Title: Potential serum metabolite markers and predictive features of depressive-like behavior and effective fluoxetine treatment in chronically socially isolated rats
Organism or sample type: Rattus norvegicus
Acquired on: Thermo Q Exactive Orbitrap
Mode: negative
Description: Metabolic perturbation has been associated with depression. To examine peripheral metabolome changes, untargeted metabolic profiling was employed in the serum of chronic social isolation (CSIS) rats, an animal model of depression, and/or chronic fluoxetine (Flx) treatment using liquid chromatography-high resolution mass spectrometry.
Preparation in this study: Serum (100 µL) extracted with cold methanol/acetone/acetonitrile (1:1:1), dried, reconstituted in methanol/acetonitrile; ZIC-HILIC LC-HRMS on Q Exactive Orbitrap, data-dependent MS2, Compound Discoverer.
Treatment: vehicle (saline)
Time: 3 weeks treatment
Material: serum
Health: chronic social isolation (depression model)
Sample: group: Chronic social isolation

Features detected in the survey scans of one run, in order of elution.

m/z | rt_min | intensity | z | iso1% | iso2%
224.9997 | 22.11 | 2.2e4 | - | - | -
170.8341 | 22.11 | 1.1e4 | - | - | -
89.0431 | 22.17 | 1.2e4 | - | - | -
89.0032 | 22.22 | 5.3e4 | - | - | -
176.8441 | 22.22 | 9.9e3 | - | - | -
89.9264 | 22.22 | 9.7e3 | - | - | -
236.1057 | 22.22 | 7.0e3 | - | - | -
190.9503 | 22.28 | 3.5e4 | - | - | -
102.9345 | 22.28 | 2.7e4 | - | - | -
192.9456 | 22.28 | 1.4e4 | - | - | -
234.9760 | 22.28 | 1.2e4 | - | - | -
336.8798 | 22.28 | 1.1e4 | - | - | -
160.9401 | 22.28 | 1.0e4 | - | - | -
326.9243 | 22.28 | 8.8e3 | - | - | -
180.9226 | 22.28 | 7.6e3 | - | - | -
192.9294 | 22.33 | 3.7e5 | 1 | 3 | 39
146.9245 | 22.33 | 1.9e5 | - | - | -
90.9341 | 22.33 | 9.2e4 | - | - | -
148.9198 | 22.33 | 6.2e4 | - | - | -
92.9298 | 22.33 | 3.0e4 | - | - | -
196.9225 | 22.33 | 2.1e4 | - | - | -
148.9400 | 22.33 | 1.9e4 | - | - | -
260.9161 | 22.33 | 1.5e4 | - | - | -
236.9552 | 22.33 | 1.4e4 | - | - | -
136.8957 | 22.33 | 1.4e4 | - | - | -
258.9368 | 22.33 | 1.2e4 | - | - | -
150.9173 | 22.33 | 1.1e4 | - | - | -
164.0363 | 22.33 | 7.7e3 | - | - | -
332.9789 | 22.33 | 7.6e3 | - | - | -
129.0207 | 22.39 | 2.8e4 | - | - | -
206.9450 | 22.39 | 1.8e4 | - | - | -
243.9680 | 22.39 | 1.7e4 | - | - | -
149.0254 | 22.39 | 1.7e4 | - | - | -
178.9785 | 22.39 | 1.3e4 | - | - | -
208.9405 | 22.39 | 9.8e3 | - | - | -
94.0395 | 22.39 | 8.7e3 | - | - | -
94.9815 | 22.39 | 8.0e3 | - | - | -
126.9372 | 22.44 | 4.2e5 | - | - | -
132.8692 | 22.44 | 4.0e5 | - | - | -
75.0089 | 22.44 | 3.7e5 | - | - | -
71.0139 | 22.44 | 9.4e4 | - | - | -
120.9025 | 22.44 | 7.4e4 | - | - | -
94.0054 | 22.44 | 1.1e4 | - | - | -
302.9632 | 22.44 | 9.6e3 | - | - | -
118.0173 | 22.44 | 8.1e3 | - | - | -
159.0866 | 22.50 | 7.4e3 | - | - | -
127.0043 | 22.55 | 7.7e3 | - | - | -
160.8430 | 22.61 | 5.3e5 | 1 | 3 | -
89.0021 | 22.66 | 6.6e4 | - | - | -
92.9755 | 22.66 | 6.0e4 | - | - | -
158.8477 | 22.66 | 3.9e4 | - | - | -
112.9911 | 22.66 | 1.3e4 | - | - | -
185.8460 | 22.72 | 3.4e4 | - | - | -
193.9272 | 22.72 | 2.0e4 | - | - | -
61.9882 | 22.77 | 5.1e5 | - | - | -
102.9499 | 22.77 | 2.7e5 | - | - | -
187.8617 | 22.77 | 2.1e5 | 1 | 4 | 69
214.8976 | 22.77 | 1.0e5 | - | - | -
216.8944 | 22.77 | 7.4e4 | - | - | -
89.0477 | 22.77 | 6.6e4 | - | - | -
89.0159 | 22.77 | 3.8e4 | - | - | -
190.9197 | 22.77 | 2.1e4 | - | - | -
210.8678 | 22.77 | 1.6e4 | - | - | -
89.0493 | 22.77 | 1.4e4 | - | - | -
268.9519 | 22.77 | 1.2e4 | - | - | -
77.0156 | 22.77 | 1.1e4 | - | - | -
237.9036 | 22.77 | 1.1e4 | - | - | -
218.8916 | 22.77 | 1.1e4 | - | - | -
130.9848 | 22.77 | 9.2e3 | - | - | -
163.8738 | 22.77 | 9.1e3 | - | - | -
322.8711 | 22.77 | 8.6e3 | - | - | -
178.9212 | 22.82 | 3.2e5 | 1 | 3 | 34
126.8822 | 22.82 | 1.8e5 | - | - | -
170.8717 | 22.82 | 1.4e5 | - | - | -
128.8793 | 22.82 | 1.1e5 | - | - | -
172.8686 | 22.82 | 9.4e4 | - | - | -
159.8796 | 22.82 | 7.2e4 | - | - | -
241.9163 | 22.82 | 6.2e4 | - | - | -
161.8767 | 22.82 | 4.0e4 | - | - | -
136.9109 | 22.82 | 3.4e4 | - | - | -
143.8661 | 22.82 | 2.4e4 | - | - | -
153.9010 | 22.82 | 2.1e4 | - | - | -
143.0360 | 22.82 | 2.1e4 | - | - | -
125.8744 | 22.82 | 1.9e4 | - | - | -
193.8776 | 22.82 | 1.8e4 | - | - | -
185.8664 | 22.82 | 1.6e4 | - | - | -
224.9263 | 22.82 | 1.4e4 | - | - | -
174.8657 | 22.82 | 1.4e4 | - | - | -
400.8871 | 22.82 | 1.3e4 | - | - | -
124.8924 | 22.82 | 1.3e4 | - | - | -
254.8056 | 22.82 | 1.1e4 | - | - | -
189.9535 | 22.82 | 9.7e3 | - | - | -
201.9272 | 22.82 | 9.3e3 | - | - | -
161.0273 | 22.82 | 7.9e3 | - | - | -
136.0527 | 22.82 | 7.7e3 | - | - | -
123.9476 | 22.88 | 7.5e4 | - | - | -
89.0471 | 22.88 | 6.3e4 | - | - | -
191.9295 | 22.88 | 4.6e4 | - | - | -
147.9402 | 22.88 | 2.9e4 | - | - | -
240.9111 | 22.88 | 2.7e4 | - | - | -
122.8955 | 22.88 | 2.6e4 | - | - | -
191.8559 | 22.88 | 2.4e4 | - | - | -
129.9609 | 22.88 | 2.1e4 | - | - | -
216.8773 | 22.88 | 2.0e4 | - | - | -
130.8763 | 22.88 | 1.7e4 | - | - | -
320.8861 | 22.88 | 1.5e4 | - | - | -
195.8950 | 22.88 | 1.2e4 | - | - | -
408.8228 | 22.88 | 1.1e4 | - | - | -
252.8087 | 22.88 | 1.1e4 | - | - | -
127.8715 | 22.88 | 9.8e3 | - | - | -
202.9493 | 22.88 | 7.3e3 | - | - | -
102.9498 | 22.93 | 3.3e5 | - | - | -
188.9339 | 22.93 | 1.8e5 | 1 | 6 | 13
197.8904 | 22.93 | 1.1e5 | - | - | -
144.9444 | 22.93 | 8.0e4 | - | - | -
89.0025 | 22.93 | 7.4e4 | - | - | -
141.9136 | 22.93 | 3.5e4 | - | - | -
182.8973 | 22.93 | 2.6e4 | - | - | -
100.9545 | 22.93 | 2.3e4 | - | - | -
326.8299 | 22.93 | 1.9e4 | - | - | -
332.9000 | 22.93 | 1.9e4 | - | - | -
278.9808 | 22.93 | 1.6e4 | - | - | -
89.0421 | 22.93 | 1.6e4 | - | - | -
77.0156 | 22.93 | 1.5e4 | - | - | -
430.8669 | 22.93 | 1.5e4 | - | - | -
123.9032 | 22.93 | 1.3e4 | - | - | -
106.9448 | 22.93 | 1.3e4 | - | - | -
105.9370 | 22.93 | 1.3e4 | - | - | -
124.8868 | 22.93 | 1.3e4 | - | - | -
163.9298 | 22.93 | 1.2e4 | - | - | -
472.8332 | 22.93 | 1.2e4 | - | - | -
101.9827 | 22.93 | 1.0e4 | - | - | -
239.9008 | 22.93 | 9.9e3 | - | - | -
186.8984 | 22.93 | 7.7e3 | - | - | -
75.0090 | 22.99 | 3.9e5 | - | - | -
188.9499 | 22.99 | 2.6e5 | - | - | -
91.0293 | 22.99 | 2.4e5 | - | - | -
144.9604 | 22.99 | 1.6e5 | - | - | -
336.8587 | 22.99 | 1.5e5 | 1 | 9 | 10
204.9445 | 22.99 | 8.0e4 | - | - | -
180.9004 | 22.99 | 7.5e4 | - | - | -
334.8793 | 22.99 | 7.3e4 | 1 | 10 | -
258.9157 | 22.99 | 7.0e4 | - | - | -
214.8805 | 22.99 | 5.1e4 | - | - | -
234.9548 | 22.99 | 4.5e4 | - | - | -
207.9190 | 22.99 | 4.4e4 | - | - | -
386.8410 | 22.99 | 4.3e4 | - | - | -
232.9756 | 22.99 | 4.2e4 | - | - | -
199.8874 | 22.99 | 3.6e4 | - | - | -
160.9553 | 22.99 | 3.2e4 | - | - | -
224.9092 | 22.99 | 3.1e4 | - | - | -
256.9367 | 22.99 | 2.7e4 | - | - | -
103.9212 | 22.99 | 2.3e4 | - | - | -
334.8637 | 22.99 | 2.3e4 | - | - | -
190.9206 | 22.99 | 2.2e4 | - | - | -
340.8355 | 22.99 | 2.2e4 | - | - | -
206.9732 | 22.99 | 2.1e4 | - | - | -
470.8537 | 22.99 | 2.1e4 | - | - | -
324.8505 | 22.99 | 2.1e4 | - | - | -
302.9418 | 22.99 | 2.0e4 | - | - | -
480.8095 | 22.99 | 1.9e4 | - | - | -
326.9031 | 22.99 | 1.9e4 | - | - | -
308.8635 | 22.99 | 1.8e4 | - | - | -
243.9130 | 22.99 | 1.8e4 | - | - | -
186.9546 | 22.99 | 1.7e4 | - | - | -
143.9106 | 22.99 | 1.5e4 | - | - | -
376.8123 | 22.99 | 1.4e4 | - | - | -
251.9450 | 22.99 | 1.4e4 | - | - | -
482.7889 | 22.99 | 1.3e4 | - | - | -
330.8067 | 22.99 | 1.3e4 | - | - | -
104.9291 | 22.99 | 1.2e4 | - | - | -
268.9348 | 22.99 | 1.0e4 | - | - | -
378.9054 | 22.99 | 1.0e4 | - | - | -
168.8764 | 22.99 | 1.0e4 | - | - | -
476.7754 | 22.99 | 9.8e3 | - | - | -
332.8842 | 22.99 | 8.6e3 | - | - | -
220.8965 | 22.99 | 8.4e3 | - | - | -
307.8557 | 22.99 | 8.2e3 | - | - | -
524.8356 | 22.99 | 7.8e3 | - | - | -
145.0517 | 23.04 | 4.5e4 | - | - | -
127.0162 | 23.04 | 3.4e4 | - | - | -
402.8665 | 23.04 | 2.5e4 | - | - | -
205.9398 | 23.04 | 2.2e4 | - | - | -
116.9658 | 23.04 | 1.9e4 | - | - | -
404.8457 | 23.04 | 1.8e4 | - | - | -
300.9626 | 23.04 | 1.7e4 | - | - | -
350.8739 | 23.04 | 1.2e4 | - | - | -
142.9651 | 23.04 | 1.1e4 | - | - | -
138.9080 | 23.04 | 1.1e4 | - | - | -
224.0414 | 23.04 | 1.0e4 | - | - | -
121.9145 | 23.04 | 8.9e3 | - | - | -
92.9208 | 23.04 | 8.7e3 | - | - | -
185.0826 | 23.04 | 7.8e3 | - | - | -
486.7653 | 23.04 | 7.6e3 | - | - | -
318.9071 | 23.04 | 7.5e3 | - | - | -
326.8478 | 23.04 | 7.1e3 | - | - | -
89.0479 | 23.10 | 6.2e4 | - | - | -
118.0605 | 23.10 | 1.0e4 | - | - | -
127.0043 | 23.15 | 9.0e3 | - | - | -
195.8745 | 23.15 | 7.2e3 | - | - | -
131.0725 | 23.21 | 1.4e5 | - | - | -
176.9258 | 23.21 | 1.8e4 | - | - | -
346.9680 | 23.21 | 1.4e4 | - | - | -
394.8905 | 23.21 | 8.0e3 | - | - | -
165.0315 | 23.21 | 7.9e3 | - | - | -
392.9111 | 23.21 | 7.0e3 | - | - | -
116.9084 | 23.27 | 2.3e5 | - | - | -
118.9054 | 23.27 | 2.3e5 | - | - | -
89.0026 | 23.27 | 7.8e4 | - | - | -
185.8460 | 23.27 | 3.3e4 | - | - | -
194.1039 | 23.27 | 1.6e4 | - | - | -
103.9532 | 23.27 | 1.1e4 | - | - | -
304.0253 | 23.27 | 8.8e3 | - | - | -
229.9373 | 23.27 | 8.3e3 | - | - | -
630.8020 | 23.27 | 7.6e3 | - | - | -
384.9349 | 23.27 | 7.5e3 | - | - | -
178.8440 | 23.27 | 7.3e3 | - | - | -
61.9882 | 23.32 | 5.6e5 | - | - | -
75.0089 | 23.32 | 3.9e5 | - | - | -
94.9728 | 23.32 | 2.5e4 | - | - | -
73.0296 | 23.32 | 2.2e4 | - | - | -
86.0002 | 23.43 | 1.4e5 | - | - | -
89.0476 | 23.43 | 6.8e4 | - | - | -
145.0518 | 23.43 | 5.1e4 | - | - | -
324.9238 | 23.49 | 2.3e4 | - | - | -
129.9375 | 23.49 | 1.1e4 | - | - | -
109.0307 | 23.49 | 9.7e3 | - | - | -
265.1477 | 23.49 | 7.5e3 | - | - | -
139.0047 | 23.54 | 7.6e3 | - | - | -
160.8430 | 23.60 | 5.4e5 | - | - | -
126.9371 | 23.60 | 4.1e5 | - | - | -
91.0293 | 23.60 | 2.6e5 | - | - | -
201.0387 | 23.65 | 1.0e5 | - | - | -
89.0141 | 23.65 | 4.1e4 | - | - | -
89.0179 | 23.65 | 3.6e4 | - | - | -
286.9695 | 23.65 | 1.0e4 | - | - | -
77.0157 | 23.65 | 1.0e4 | - | - | -
263.0083 | 23.65 | 9.9e3 | - | - | -
238.9499 | 23.65 | 9.2e3 | - | - | -
251.0773 | 23.65 | 9.0e3 | - | - | -
89.0470 | 23.71 | 7.4e4 | - | - | -
89.0379 | 23.71 | 1.4e4 | - | - | -
119.0264 | 23.71 | 9.3e3 | - | - | -
224.9997 | 23.76 | 2.4e4 | - | - | -
368.9499 | 23.76 | 1.2e4 | - | - | -
190.9504 | 23.76 | 1.0e4 | - | - | -
175.0062 | 23.76 | 7.2e3 | - | - | -
154.9972 | 23.76 | 7.1e3 | - | - | -
126.9372 | 23.82 | 3.9e5 | - | - | -
120.9025 | 23.82 | 7.3e4 | - | - | -
392.9110 | 23.82 | 7.9e3 | - | - | -
132.8691 | 23.87 | 4.4e5 | - | - | -
100.9545 | 23.87 | 8.3e3 | - | - | -
128.9343 | 23.92 | 2.5e5 | - | - | -
202.0421 | 23.92 | 8.6e3 | - | - | -
85.0299 | 23.92 | 8.3e3 | - | - | -
303.2327 | 23.92 | 7.3e3 | - | - | -
75.0090 | 23.98 | 3.7e5 | - | - | -
154.0633 | 23.98 | 7.4e3 | - | - | -
89.0469 | 24.03 | 5.9e4 | - | - | -
89.0343 | 24.09 | 5.1e4 | - | - | -
112.9413 | 24.09 | 9.5e3 | - | - | -
89.0161 | 24.14 | 4.1e4 | - | - | -
224.8887 | 24.20 | 9.7e4 | 1 | 7 | 61
199.8505 | 24.20 | 3.8e4 | - | - | -
200.9202 | 24.20 | 3.3e4 | 1 | 20 | 73
158.9295 | 24.20 | 2.0e4 | - | - | -
184.8585 | 24.20 | 1.2e4 | - | - | -
220.8761 | 24.20 | 9.3e3 | - | - | -
232.9203 | 24.20 | 7.2e3 | - | - | -
132.8691 | 24.26 | 4.6e5 | - | - | -
174.8296 | 24.26 | 1.8e5 | - | - | -
186.9153 | 24.26 | 9.6e4 | - | - | -
188.9124 | 24.26 | 8.9e4 | - | - | -
197.8528 | 24.26 | 8.7e4 | - | - | -
222.8917 | 24.26 | 8.3e4 | - | - | -
235.9265 | 24.26 | 7.4e4 | - | - | -
198.9233 | 24.26 | 7.4e4 | - | - | -
136.8733 | 24.26 | 6.9e4 | - | - | -
193.8401 | 24.26 | 6.3e4 | - | - | -
195.8559 | 24.26 | 6.3e4 | - | - | -
176.8270 | 24.26 | 5.8e4 | - | - | -
180.8629 | 24.26 | 5.6e4 | - | - | -
178.8659 | 24.26 | 5.1e4 | - | - | -
191.8433 | 24.26 | 4.5e4 | - | - | -
134.8764 | 24.26 | 4.3e4 | - | - | -
154.9340 | 24.26 | 4.0e4 | - | - | -
352.8536 | 24.26 | 2.9e4 | - | - | -
182.8605 | 24.26 | 2.1e4 | - | - | -
195.8375 | 24.26 | 2.0e4 | - | - | -
138.8702 | 24.26 | 1.9e4 | - | - | -
110.9443 | 24.26 | 1.8e4 | - | - | -
222.8732 | 24.26 | 1.3e4 | - | - | -
138.8724 | 24.26 | 1.2e4 | - | - | -
140.8693 | 24.26 | 1.2e4 | - | - | -
114.9401 | 24.26 | 1.1e4 | - | - | -
201.8720 | 24.26 | 1.1e4 | - | - | -
207.9317 | 24.26 | 1.0e4 | - | - | -
192.9079 | 24.26 | 1.0e4 | - | - | -
247.8948 | 24.26 | 9.2e3 | - | - | -
152.0364 | 24.26 | 8.0e3 | - | - | -
190.9111 | 24.31 | 3.2e4 | - | - | -
156.9306 | 24.31 | 2.7e4 | - | - | -
228.8841 | 24.37 | 2.2e4 | - | - | -
112.9910 | 24.37 | 1.2e4 | - | - | -
103.9212 | 24.37 | 8.6e3 | - | - | -
188.8948 | 24.37 | 8.4e3 | - | - | -
245.8977 | 24.37 | 7.3e3 | - | - | -
175.8290 | 24.42 | 1.5e4 | - | - | -
201.8486 | 24.42 | 1.3e4 | - | - | -
164.8919 | 24.42 | 1.1e4 | - | - | -
128.0462 | 24.47 | 1.9e4 | - | - | -
78.9191 | 24.47 | 1.1e4 | - | - | -
141.0570 | 24.47 | 7.1e3 | - | - | -
262.7997 | 24.47 | 7.0e3 | - | - | -
116.9085 | 24.53 | 2.1e5 | - | - | -
120.9025 | 24.53 | 7.1e4 | - | - | -
185.0130 | 24.53 | 8.4e3 | - | - | -
218.8916 | 24.53 | 7.2e3 | - | - | -
89.0486 | 24.58 | 2.3e4 | - | - | -
101.0254 | 24.64 | 1.7e5 | - | - | -
86.0002 | 24.64 | 1.5e5 | - | - | -
221.0126 | 24.64 | 1.4e4 | - | - | -
169.0878 | 24.64 | 9.3e3 | - | - | -
129.0400 | 24.64 | 7.1e3 | - | - | -
251.0772 | 24.64 | 7.1e3 | - | - | -
174.8658 | 24.64 | 7.1e3 | - | - | -
128.9343 | 24.69 | 2.8e5 | - | - | -
155.8753 | 24.69 | 1.6e5 | - | - | -
89.0340 | 24.69 | 4.4e4 | - | - | -
121.0421 | 24.69 | 1.1e4 | - | - | -
160.8399 | 24.69 | 8.8e3 | - | - | -
89.0283 | 24.80 | 2.7e5 | - | - | -
89.0222 | 24.86 | 3.0e5 | - | - | -
89.0476 | 24.86 | 7.3e4 | - | - | -
89.0352 | 24.86 | 3.9e4 | - | - | -
360.9739 | 24.86 | 7.8e3 | - | - | -
146.0259 | 24.86 | 7.8e3 | - | - | -
116.0447 | 24.86 | 7.1e3 | - | - | -
189.9323 | 24.91 | 9.9e4 | - | - | -
77.0156 | 24.91 | 1.1e4 | - | - | -
233.9580 | 24.91 | 9.1e3 | - | - | -
129.0570 | 24.97 | 4.2e5 | - | - | -
132.8692 | 24.97 | 3.4e5 | - | - | -
128.9343 | 24.97 | 2.5e5 | - | - | -
145.9428 | 24.97 | 4.1e4 | - | - | -
254.8057 | 24.97 | 9.5e3 | - | - | -
138.0291 | 24.97 | 8.7e3 | - | - | -
143.9636 | 24.97 | 7.9e3 | - | - | -
187.9531 | 24.97 | 7.8e3 | - | - | -
177.9243 | 24.97 | 7.2e3 | - | - | -
170.9452 | 24.97 | 7.0e3 | - | - | -
101.9529 | 25.02 | 8.6e3 | - | - | -
233.9303 | 25.08 | 8.9e3 | - | - | -
89.0022 | 25.13 | 6.3e4 | - | - | -
199.8874 | 25.13 | 9.2e3 | - | - | -
229.9372 | 25.13 | 7.7e3 | - | - | -
126.9372 | 25.19 | 3.9e5 | - | - | -
131.0726 | 25.19 | 1.3e5 | - | - | -
185.8460 | 25.19 | 4.3e4 | - | - | -
80.9172 | 25.19 | 9.5e3 | - | - | -
129.0400 | 25.19 | 8.7e3 | - | - | -
89.0471 | 25.24 | 7.4e4 | - | - | -
89.0384 | 25.24 | 1.6e4 | - | - | -
89.0140 | 25.30 | 3.0e4 | - | - | -
89.0354 | 25.35 | 3.9e4 | - | - | -
86.0002 | 25.41 | 1.8e5 | - | - | -
89.0032 | 25.41 | 5.5e4 | - | - | -
103.9212 | 25.41 | 9.5e3 | - | - | -
292.9865 | 25.46 | 1.3e4 | - | - | -
314.8951 | 25.46 | 7.5e3 | - | - | -
146.0373 | 25.46 | 7.4e3 | - | - | -
89.0156 | 25.52 | 5.4e4 | - | - | -
89.0168 | 25.52 | 2.9e4 | - | - | -
77.0157 | 25.52 | 1.1e4 | - | - | -
229.9526 | 25.57 | 1.3e4 | - | - | -
66.0097 | 25.63 | 5.9e4 | - | - | -
91.0293 | 25.68 | 2.0e5 | - | - | -
101.0254 | 25.68 | 1.5e5 | - | - | -
132.8691 | 25.74 | 3.3e5 | - | - | -
75.0090 | 25.79 | 3.1e5 | - | - | -
183.8490 | 25.79 | 6.5e4 | - | - | -
89.0341 | 25.79 | 4.6e4 | - | - | -
126.9372 | 25.85 | 3.0e5 | - | - | -
120.9024 | 25.90 | 4.2e4 | - | - | -
92.0350 | 26.07 | 5.2e5 | - | - | -
75.0090 | 26.07 | 2.7e5 | - | - | -
112.0054 | 26.07 | 7.5e3 | - | - | -
126.9371 | 26.23 | 2.5e5 | - | - | -
146.9398 | 26.23 | 1.8e5 | - | - | -
89.0030 | 26.23 | 5.1e4 | - | - | -
66.0097 | 26.29 | 6.3e4 | - | - | -
77.0156 | 26.29 | 1.1e4 | - | - | -
92.0350 | 26.34 | 5.3e5 | - | - | -
86.0002 | 26.34 | 2.1e5 | - | - | -
126.9372 | 26.40 | 2.7e5 | - | - | -
73.9707 | 26.40 | 7.5e4 | - | - | -
145.0518 | 26.40 | 4.3e4 | - | - | -
89.0018 | 26.40 | 4.1e4 | - | - | -
210.8678 | 26.40 | 1.8e4 | - | - | -
